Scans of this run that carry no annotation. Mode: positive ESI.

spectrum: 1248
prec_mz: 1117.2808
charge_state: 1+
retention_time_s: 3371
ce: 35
mz: [789.2675,849.9800,649.9918,409.2560,690.6299,515.9967,296.2331,496.9556,921.0082,655.7183,877.3499,537.3321,537.3961,861.6021,862.3600,613.7975,582.0822,1104.7446,503.2494,736.5200,582.2919,581.6594]
intensity: [999,868,861,751,613,576,530,507,448,359,348,347,347,341,301,301,300,292,289,286,279,261]

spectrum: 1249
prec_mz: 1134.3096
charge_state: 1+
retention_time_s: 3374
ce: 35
mz: [649.9852,849.9907,552.5085,690.6472,409.2436,421.8343,409.2719,381.0180,442.0182,519.6530,712.7516,460.4205,526.0981,669.0402,981.3836,427.2619,680.8123,518.9410,356.3488,519.4702,389.3665,1010.9792]
intensity: [999,405,326,280,275,231,228,210,192,186,178,176,162,151,148,146,140,135,132,131,131,128]

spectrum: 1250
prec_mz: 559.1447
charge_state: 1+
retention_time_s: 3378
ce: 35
mz: [154.0667,140.0679,231.8993,521.0316,315.6958,520.8338,431.9004,520.6494,399.8744,237.0017,172.9412,480.6661,484.8689,201.7635,201.7735,431.9631,552.4443,245.8412,340.3174,398.6900,480.5333]
intensity: [999,892,673,665,662,646,643,641,581,574,570,564,544,535,502,499,464,455,452,441,440]

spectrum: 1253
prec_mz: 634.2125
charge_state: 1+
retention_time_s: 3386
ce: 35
mz: [380.9128,480.4104,594.1472,227.9178,465.4790,607.2816,405.7868,608.1237,412.0151,412.0610,589.4660,414.7149,303.2155,414.7986,315.6985,465.4236,571.6891,571.6449,552.6506,227.8435,343.0246,193.8619]
intensity: [999,758,729,719,623,598,590,538,525,524,523,508,502,499,499,485,482,473,465,464,458,450]

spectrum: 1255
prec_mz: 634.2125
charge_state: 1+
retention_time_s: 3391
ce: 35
mz: [453.1400,454.1429,617.1898,616.2505,331.1305,271.0816,618.1956,332.1335,435.1289,436.1364,439.6844]
intensity: [999,326,135,70,62,61,49,46,46,29,20]

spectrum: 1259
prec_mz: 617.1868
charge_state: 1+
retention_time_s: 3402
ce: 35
mz: [230.0656,611.6414,575.2197,160.0436,232.0181,421.4204,253.8173,575.5129,584.8091,467.8883,575.0958,356.3052,187.1368,611.7221,193.0219,500.1984,403.1786,181.8559,467.7333,545.5881,250.1059,584.3311]
intensity: [999,940,896,822,813,802,792,779,767,741,721,688,639,637,635,605,598,593,587,577,571,559]

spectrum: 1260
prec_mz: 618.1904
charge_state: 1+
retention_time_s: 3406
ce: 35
mz: [442.0069,409.2684,598.9790,338.6680,608.4445,276.2558,613.4836,506.4529,469.1539,608.3046,599.2059,410.2906,201.1100,216.9635]
intensity: [999,691,497,484,463,457,434,415,404,400,380,317,296,280]

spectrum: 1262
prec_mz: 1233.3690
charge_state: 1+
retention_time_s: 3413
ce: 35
mz: [789.2982,480.4259,1056.8055,650.4463,465.6833,864.1052,1056.3201,853.5279,853.2975,863.2332,649.8840,409.3170,690.7824,650.7830,424.2353,863.4457,613.7780,736.2205,736.9782,383.2397,613.5760,649.6790]
intensity: [999,409,404,398,366,341,325,310,299,297,290,289,280,272,271,255,253,249,249,234,230,225]

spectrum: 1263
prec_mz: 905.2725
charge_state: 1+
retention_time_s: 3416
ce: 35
mz: [690.6346,334.8685,581.5634,552.5386,381.0364,643.1090,394.6642,394.7463,744.5552,548.6617,548.7375,471.1425,265.2620,680.2964,265.2355,539.4880,523.2222,471.0356,471.1786,417.7386,870.0902,680.1829]
intensity: [999,610,513,509,461,397,368,280,268,260,247,244,219,217,217,209,205,203,198,195,189,187]

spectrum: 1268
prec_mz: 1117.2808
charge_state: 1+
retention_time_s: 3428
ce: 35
mz: [690.6239,789.2722,849.9944,480.4565,622.5974,390.7128,475.7084,1066.2416,850.2354,1104.4984,641.7003,641.8251,323.7762,581.6677,787.4720,690.2127,884.6415,1103.7756,690.8640,634.3320,690.7380,633.6979]
intensity: [999,643,504,421,355,353,334,268,252,227,227,226,226,223,214,213,210,201,195,195,193,192]

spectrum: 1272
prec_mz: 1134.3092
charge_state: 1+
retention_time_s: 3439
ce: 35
mz: [850.0148,385.2827,493.3020,896.9263,1006.4283,918.3135,1038.4791,480.4028,398.7346,465.7350,493.4883,1039.6504,480.3509,739.0219,382.7142,309.1737,849.6273,552.4503,423.0711,493.8134,796.6114]
intensity: [999,437,339,294,283,272,271,264,252,249,245,244,243,230,226,215,215,214,203,202,201]

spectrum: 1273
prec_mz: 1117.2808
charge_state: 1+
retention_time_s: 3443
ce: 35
mz: [1004.5288,650.0446,581.5636,850.0177,789.3033,526.2280,334.8519,626.9954,825.8508,690.4182,613.8149,356.3757,689.8819,552.3815,556.1452,826.0760,503.4875,555.9918,853.5428,328.3103,387.7315]
intensity: [999,770,749,715,691,597,571,471,403,326,312,273,271,270,263,258,257,257,257,252,248]

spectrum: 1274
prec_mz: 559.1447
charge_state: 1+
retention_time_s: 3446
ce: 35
mz: [158.9240,346.7819,367.1774,286.3339,244.2930,230.2893,477.3899,337.3280,380.8766,274.9799,458.2263,238.1118,503.2501,509.5163,526.4983,199.8904,296.3249,162.8035,286.2413,387.2844,509.8914,526.9238]
intensity: [999,879,858,839,801,797,758,746,734,689,672,660,656,645,644,634,617,569,568,550,534,532]

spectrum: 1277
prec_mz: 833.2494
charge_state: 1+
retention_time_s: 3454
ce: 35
mz: [519.1143,271.0602,585.1979,433.1153,425.0234,230.2228,244.0128,642.8322,610.9449,380.2530,778.2465,274.1003]
intensity: [999,343,107,59,44,38,26,24,22,21,20,20]

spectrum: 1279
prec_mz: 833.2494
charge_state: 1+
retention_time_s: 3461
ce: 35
mz: [519.1140,271.0602,585.1995,433.1136,272.0637,475.1260]
intensity: [999,74,60,57,28,21]

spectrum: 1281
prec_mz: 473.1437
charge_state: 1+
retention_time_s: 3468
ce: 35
mz: [379.2498,295.0699,240.1732,249.2623,441.8629,377.7998,447.1613,136.1047,136.0903,137.8983,155.8259,211.0928,264.1070,137.8776,377.8490]
intensity: [999,922,841,806,712,660,635,618,573,555,539,532,528,503,486]

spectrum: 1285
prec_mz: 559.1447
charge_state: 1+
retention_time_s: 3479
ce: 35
mz: [395.0973,451.4857,157.1942,209.0595,491.0807,146.0394,257.8043,409.0529,219.0273,155.9537,218.9848,209.1368,155.9549,525.8478,164.8419,175.0282,164.8310,490.9664,525.6741,209.1057,334.7918,409.1726]
intensity: [999,584,582,579,575,573,569,568,529,525,520,518,517,515,454,451,448,447,430,406,401,399]

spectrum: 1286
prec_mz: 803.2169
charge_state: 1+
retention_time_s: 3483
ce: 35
mz: [517.1700,690.6541,253.9623,425.0265,242.0946,629.8381,412.3444,378.1060,552.8611,462.7738,299.2281,592.5020,380.9949,612.6149,552.6555,504.4347,552.7687,483.7448,517.2433,612.3398,743.1307,502.1000]
intensity: [999,510,283,274,253,203,198,198,195,194,191,180,177,176,172,166,165,158,156,153,151,150]

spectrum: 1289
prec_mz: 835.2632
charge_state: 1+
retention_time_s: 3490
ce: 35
mz: [519.1140,271.0601,587.2131,433.1144,475.1240,520.1166]
intensity: [999,478,72,66,30,21]

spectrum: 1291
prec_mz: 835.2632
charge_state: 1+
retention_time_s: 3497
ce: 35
mz: [520.1180,519.1141,271.0602,272.0635,789.3069,425.0175,565.0244,525.7185,519.8254,242.7464,397.8802,254.7561,572.6740,242.7653,373.9478,517.7875,398.0052,248.8208,584.1064,553.7473,553.9247,601.4291]
intensity: [999,752,484,246,150,91,84,78,66,63,63,62,62,61,61,59,58,57,56,55,52,52]

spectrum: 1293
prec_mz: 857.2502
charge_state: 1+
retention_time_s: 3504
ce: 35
mz: [519.1141,271.0602,839.2397,850.0124,472.9429,552.5682,451.4217,472.9778,518.6310,380.9740,472.8449,570.9368,573.1299,650.4863,478.6513,360.6586,629.8978,452.9910,367.1273,630.2097,504.7847,356.9405]
intensity: [999,381,101,74,52,40,37,37,36,28,28,27,27,26,26,24,24,24,23,23,23,23]

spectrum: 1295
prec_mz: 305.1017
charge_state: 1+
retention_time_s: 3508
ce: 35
mz: [203.0337,305.1022]
intensity: [999,85]

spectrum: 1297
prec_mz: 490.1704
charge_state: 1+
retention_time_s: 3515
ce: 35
mz: [167.9219,233.2299,147.1514,260.0554,269.3341,458.6746,442.0759,387.3458,223.7761,387.4500,233.1877,147.1343]
intensity: [999,981,969,849,830,793,774,693,643,633,608,584]

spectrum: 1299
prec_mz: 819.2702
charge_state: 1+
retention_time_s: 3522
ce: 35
mz: [251.1412,274.9404,512.8605,380.9301,668.0317,366.0979,622.8816,572.0286,541.0880,241.7511,388.8559,670.4726,355.8705,513.1501,347.3588,433.6506,540.9291,239.7490,385.2601,632.5444,526.6118,467.9351]
intensity: [999,949,790,652,652,650,634,621,590,559,551,548,537,535,532,508,480,477,466,456,451,448]

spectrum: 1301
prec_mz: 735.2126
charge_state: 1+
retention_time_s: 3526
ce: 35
mz: [271.0593,519.1119,520.1154,272.0627,649.2120,650.2160,433.1113,487.1591,521.1163,434.1154,488.1621,475.1213,476.1242]
intensity: [999,717,488,340,77,75,63,48,43,42,35,34,28]

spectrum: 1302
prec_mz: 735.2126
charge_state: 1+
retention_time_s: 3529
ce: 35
mz: [271.0602,519.1143,520.1180,272.0636,433.1138,649.2144,475.1253,487.1610,521.1197,650.2186,434.1176,313.0714]
intensity: [999,918,243,146,112,110,61,45,44,43,23,23]

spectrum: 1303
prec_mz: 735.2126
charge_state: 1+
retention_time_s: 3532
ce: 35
mz: [521.1205,271.0602,272.0635,520.1184,519.1123,273.0661,651.2189,376.1979,502.5801,357.4238,216.1588,634.6364,459.4475,228.1551,695.6539,326.2637,271.3253,393.9580,447.7095,329.0562,641.4402,544.9988]
intensity: [999,674,531,432,292,217,167,103,84,82,74,73,71,67,67,66,64,63,61,56,56,56]

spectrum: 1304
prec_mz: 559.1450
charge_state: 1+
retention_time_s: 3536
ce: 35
mz: [395.0974,480.4601,308.9393,557.4725,521.6902,259.2866,557.5797,401.2814,394.8631,271.3377,552.1936,480.0828,480.2177,233.1074,480.5069]
intensity: [999,113,80,71,55,53,49,45,42,38,37,35,35,35,35]

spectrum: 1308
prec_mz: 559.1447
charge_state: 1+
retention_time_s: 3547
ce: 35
mz: [469.4331,209.9993,351.2028,524.2040,325.1502,392.0279,247.7957,200.0531,200.0936,431.0876,524.0057,425.3906,526.3801,380.9677,340.2275,158.9348,210.0433,356.4378,210.0636,265.9684,200.0844,526.0021]
intensity: [999,724,699,650,590,551,548,532,530,520,507,498,495,492,482,470,470,439,437,432,431,430]

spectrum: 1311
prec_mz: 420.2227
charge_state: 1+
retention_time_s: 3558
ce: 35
mz: [284.0985,249.0608,381.0482,269.0716,168.1260,316.0959,316.7220,243.0505,261.3022,188.8611,137.1572,260.1604,117.1574,147.9418,405.3661,235.2195,239.7335,141.1746,315.9944,284.1247,156.1276,154.2005]
intensity: [999,473,404,376,302,300,299,292,289,288,270,260,239,226,226,223,216,215,211,210,209,205]

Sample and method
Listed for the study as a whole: Petroselinum crispum, blank sample
Mass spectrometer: LTQ-FT (Thermo Fisher Scientific)
Sample: treatment: greenhouse grown, 34S labeled; cultivar: Paramount; tissue: shoot
Title: LC-MS analysis of parsley
